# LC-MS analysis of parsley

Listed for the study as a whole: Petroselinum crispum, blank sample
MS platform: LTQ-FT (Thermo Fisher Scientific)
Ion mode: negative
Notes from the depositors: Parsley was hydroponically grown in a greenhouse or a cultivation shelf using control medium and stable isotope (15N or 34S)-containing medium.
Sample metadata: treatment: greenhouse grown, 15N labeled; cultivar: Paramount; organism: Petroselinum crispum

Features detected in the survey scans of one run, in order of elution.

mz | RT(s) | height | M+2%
813.1872 | 2721 | 6.6e4 | 18
781.3498 | 2721 | 5.0e4 | -
763.2667 | 2721 | 3.2e4 | -
611.1623 | 2721 | 2.5e4 | -
697.2653 | 2721 | 1.9e4 | -
526.1843 | 2723 | 2.3e4 | -
581.5706 | 2723 | 2.3e4 | -
1089.3301 | 2723 | 2.1e4 | -
1093.3398 | 2723 | 1.8e4 | -
613.8808 | 2723 | 1.8e4 | -
567.1722 | 2725 | 4.8e4 | -
593.2818 | 2725 | 3.3e4 | -
839.2972 | 2725 | 2.5e4 | -
231.0481 | 2725 | 1.7e4 | -
827.3549 | 2727 | 6.9e4 | -
515.1775 | 2727 | 6.2e4 | -
761.2516 | 2727 | 5.5e4 | -
549.2195 | 2727 | 4.6e4 | -
425.1458 | 2727 | 4.2e4 | -
997.3200 | 2727 | 1.9e4 | -
919.3456 | 2727 | 1.8e4 | -
567.3391 | 2729 | 1.0e5 | -
1125.2943 | 2729 | 4.1e4 | -
1247.3689 | 2729 | 4.1e4 | 26
521.3336 | 2729 | 3.6e4 | -
561.1828 | 2729 | 3.0e4 | -
599.2562 | 2729 | 2.9e4 | -
781.2171 | 2729 | 2.7e4 | -
549.1833 | 2729 | 2.4e4 | -
497.1669 | 2729 | 1.8e4 | -
465.2712 | 2731 | 6.5e4 | -
953.4960 | 2731 | 6.3e4 | -
947.3399 | 2731 | 4.8e4 | -
849.3407 | 2731 | 4.2e4 | -
857.3090 | 2731 | 3.2e4 | -
465.1984 | 2731 | 2.4e4 | -
895.3815 | 2731 | 2.0e4 | -
967.4759 | 2731 | 2.0e4 | -
1277.3802 | 2731 | 1.9e4 | -
995.3053 | 2733 | 5.5e4 | -
